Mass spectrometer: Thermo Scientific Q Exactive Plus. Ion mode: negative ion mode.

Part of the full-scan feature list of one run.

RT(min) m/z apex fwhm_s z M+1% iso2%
4.01 118.0593 4.3e5 3 - - -
4.01 88.9882 2.4e5 22 - - -
4.01 189.0408 1.2e5 5 1 8 -
4.01 269.1148 9.2e4 5 1 15 -
4.02 216.0880 6.6e5 5 1 10 -
4.02 129.0559 2.3e5 15 - - -
4.02 360.1418 1.1e5 5 1 15 -
4.03 184.0618 7.8e5 5 1 8 -
4.03 161.0822 2.6e5 6 1 8 -
4.04 118.0592 7.1e5 5 - - -
4.06 229.1561 1.9e5 4 1 12 -
4.06 231.1354 8.7e5 6 1 10 -
4.08 303.1930 7.4e4 5 1 18 -
4.08 252.1358 1.9e5 4 1 16 -
4.08 117.0523 1.1e5 4 - - -
4.09 253.1199 3.7e5 4 1 14 -
4.09 112.9858 5.9e5 52 - - -
4.13 185.0434 2.5e5 8 1 9 -
4.13 202.0336 1.7e5 6 1 7 -
4.13 207.0336 9.6e4 5 1 11 -
4.14 257.1011 2.8e5 4 1 10 -
4.14 288.0306 2.4e5 4 - - -
4.14 216.9808 2.1e5 9 1 5 14
4.14 224.9888 1.3e5 8 - - -
4.15 314.1251 1.8e5 3 1 17 -
4.15 261.9786 1.5e5 8 - - -
4.15 235.1191 1.3e5 4 1 12 -
4.20 145.0508 4.4e5 6 1 7 -
4.21 246.0999 1.2e5 3 1 11 -
4.22 112.9857 6.0e5 14 - - -
4.22 101.0245 2.3e5 11 - - -
4.22 217.0155 1.4e5 5 - - -
4.22 138.0562 9.6e4 4 - - -
4.22 248.9529 8.6e4 5 - - -
4.22 299.0633 8.4e4 3 1 14 9
4.22 293.9507 7.2e4 5 - - -
4.22 360.1417 1.7e5 4 1 16 -
4.22 227.1042 1.5e5 4 1 11 -
4.22 234.0057 1.1e5 6 - - -
4.22 197.0935 7.5e4 5 1 11 -
4.27 302.1362 1.1e5 5 1 13 -
4.29 279.0851 2.3e5 4 1 9 -
4.31 392.1205 2.7e5 4 1 15 4
4.33 893.3739 1.8e5 3 2 80 -
4.35 161.0822 5.3e5 10 - - -
4.36 545.1301 1.0e5 2 1 22 -
4.37 187.0616 7.2e4 15 - - -
4.41 162.0856 1.2e5 3 1 8 -
4.41 229.1561 4.7e5 6 1 11 -
4.42 254.0675 4.7e5 4 1 11 -
4.42 145.0509 4.3e5 5 1 7 -
4.42 253.1199 8.5e4 4 1 13 -
4.43 302.1362 1.3e5 4 1 13 -
4.43 374.1573 1.2e5 4 1 12 -
4.45 123.0453 3.0e5 4 1 7 -
4.46 389.1221 2.2e5 3 1 15 -
4.46 343.1164 1.7e5 3 1 13 -
4.46 745.3386 8.2e4 3 1 33 -
4.46 406.1122 8.0e4 3 - - -
4.47 143.0716 3.3e5 8 1 6 -
4.47 252.0883 8.8e4 5 1 12 -
4.47 227.1043 7.4e4 5 - - -
4.48 259.1304 4.2e5 4 1 12 -
4.48 342.0881 2.5e5 4 1 12 -
4.48 172.0983 1.5e5 5 1 9 -
4.48 189.0772 1.2e5 5 - - -
4.48 359.0786 7.5e4 5 - - -
4.49 221.0936 3.7e5 4 1 13 -
4.49 239.0501 2.5e5 5 1 11 -
4.49 415.1841 8.3e4 10 1 17 -
4.50 232.1194 1.7e5 4 - - -
4.50 295.1151 9.6e4 4 - - -
4.51 146.9662 3.8e5 89 - - -
4.51 116.9287 3.1e5 59 - - -
4.51 316.1517 1.3e5 4 1 18 -
4.52 271.0705 3.5e5 8 1 13 -
4.52 429.1547 2.5e5 4 1 28 -
4.52 249.0884 2.5e5 4 1 14 -
4.52 116.0506 1.8e5 4 - - -
4.52 349.0134 1.5e5 9 1 17 22
4.52 357.0213 9.4e4 7 1 19 -
4.52 204.0805 9.3e4 4 - - -
4.52 665.1824 9.3e4 3 1 39 22
4.52 394.0108 7.7e4 8 1 15 -
4.52 288.0608 7.4e4 4 - - -
4.52 431.2301 7.3e4 3 1 31 -
4.53 385.1410 1.0e5 4 1 25 -
4.53 195.0778 8.9e4 3 - - -
4.54 99.0452 8.0e4 5 - - -
4.54 181.0415 7.3e4 6 - - -
4.55 330.1675 4.0e5 4 1 14 -
4.56 236.0568 7.8e4 5 - - -
4.57 363.1091 3.2e5 3 1 21 -
4.57 135.0454 3.1e5 4 1 9 -
4.57 163.0404 2.8e5 4 1 9 -
4.57 266.0287 2.4e5 4 1 13 -
4.57 249.0385 1.8e5 4 1 12 -
4.57 385.0911 1.7e5 3 1 23 -
4.57 280.0830 1.6e5 4 1 13 -
4.57 409.1985 1.4e5 4 1 22 -
4.57 325.9736 8.8e4 3 - - -
4.57 280.9758 8.3e4 4 - - -
4.59 286.0032 1.3e5 4 1 13 -
4.60 235.1092 1.2e5 3 1 13 -
4.60 267.0628 3.2e5 4 1 12 -
4.62 414.1710 9.0e4 3 1 22 -
4.63 265.0934 3.0e5 3 1 11 -
4.65 210.0413 1.1e5 4 1 9 -
4.65 205.0623 1.1e5 3 1 12 -
4.67 279.0992 5.9e5 4 1 14 -
4.67 261.0886 8.8e4 4 1 15 -
4.68 216.1246 2.8e5 3 1 11 -
4.69 324.0237 4.1e5 3 1 11 8
4.69 332.1623 3.3e5 11 1 18 3
4.69 387.0195 1.5e5 3 1 11 9
4.70 158.0826 3.1e5 5 1 7 -
4.71 259.1305 4.6e5 4 1 12 3
4.73 186.0234 1.2e5 4 1 7 -
4.73 221.1035 7.4e4 3 - - -
4.75 293.1149 3.5e5 4 1 16 -
4.75 232.1195 1.2e5 4 1 12 -
4.75 914.3804 9.7e4 3 2 68 -
4.77 222.0776 3.2e5 4 1 12 -
4.78 247.1092 3.8e5 3 1 13 -
4.79 146.9662 3.3e5 9 - - -
4.79 342.1674 1.6e5 3 1 15 -
4.79 294.1465 9.6e4 3 1 14 -
4.80 249.0885 1.6e5 3 1 13 -
4.80 178.0513 1.1e5 4 - - -
4.80 297.0667 9.5e4 3 1 11 -
4.82 229.1561 4.1e5 3 1 10 -
4.84 287.1253 1.4e5 3 1 11 -
4.84 116.9286 2.8e5 11 - - -
4.88 227.1041 2.7e5 5 1 10 -
4.88 189.0771 1.7e5 3 1 8 -
4.88 377.1218 7.8e4 3 1 15 -
4.88 319.0972 1.7e5 3 1 13 5
4.88 188.0356 7.3e4 3 - - -
4.90 241.8993 9.0e4 40 - - -
4.91 137.0609 9.3e4 3 1 10 -
4.92 245.1510 1.9e5 4 1 12 -
4.93 216.0880 7.9e4 4 1 14 -
4.95 248.0602 1.1e5 3 1 11 -
4.96 325.0074 8.8e5 3 1 12 9
4.96 349.2136 1.1e5 3 1 22 -
4.97 303.0626 1.7e5 3 1 15 -
4.98 214.0336 1.4e5 7 - - -
4.98 281.1009 7.4e4 4 1 13 -
4.98 197.0434 2.1e5 7 1 7 -
4.98 274.9864 1.2e5 7 1 7 -
4.98 119.0173 1.1e5 6 - - -
4.98 322.1048 1.1e5 4 1 14 24
4.98 276.0992 8.0e4 4 1 14 -
4.99 146.9661 3.7e5 13 - - -
4.99 336.1205 1.1e5 3 1 16 -
4.99 384.2144 8.1e4 5 1 17 -
5.00 241.0623 7.7e4 3 1 22 -
5.01 293.1009 1.0e5 3 - - -
5.02 266.1038 1.4e5 4 1 14 -
5.05 443.2153 8.2e4 3 1 17 -
5.06 223.0729 8.6e4 3 1 9 -
5.08 101.0609 8.5e4 5 - - -
5.09 145.0508 8.1e5 4 1 6 -
5.09 239.1041 9.3e4 3 1 10 -
5.10 138.0562 8.8e5 4 1 6 -
5.10 182.0462 2.2e5 4 1 10 -
5.11 451.1363 1.5e5 3 1 21 -
5.11 198.0775 1.0e5 3 1 11 -
5.13 137.0246 7.5e5 4 1 7 -
5.13 93.0347 2.1e5 4 1 6 -
5.13 214.8804 1.2e5 42 - - -
5.13 317.1371 8.8e4 3 1 15 -
5.14 263.1406 1.8e5 3 1 15 -
5.15 220.0657 9.1e4 4 - - -
5.16 89.0245 9.0e5 4 - - -
5.16 153.0195 1.8e5 4 1 7 -
5.16 293.1147 2.7e5 3 1 14 -
5.16 245.0128 2.2e5 3 1 9 5
5.16 435.1196 1.2e5 5 1 17 -
5.16 241.1086 1.1e5 4 1 16 -
5.18 235.0827 1.8e5 4 1 11 -
5.21 293.1511 1.6e5 3 1 16 -
5.21 356.1467 1.2e5 3 1 13 -
5.21 408.1416 7.2e4 3 1 20 -
5.24 309.1195 3.2e5 3 1 12 -
5.25 246.1350 3.1e5 3 1 12 -
5.25 309.1305 1.1e5 3 1 10 -
5.26 334.1776 8.5e4 3 1 16 -
5.27 245.0934 9.0e4 6 1 20 -
5.29 172.0981 2.7e5 4 1 8 -
5.29 243.1716 2.5e5 4 1 13 -
5.29 230.1036 1.3e5 5 1 13 -
5.29 182.0461 9.8e4 4 - - -
5.33 254.0496 4.0e5 3 1 12 5
5.33 567.2776 7.7e4 5 1 27 -
5.33 358.1987 7.3e4 3 1 17 -
5.34 162.0562 3.8e5 4 1 9 -
5.34 413.0993 1.5e5 3 1 24 -
5.34 274.0336 1.2e5 3 1 13 -
5.34 242.0229 1.2e5 4 1 11 36
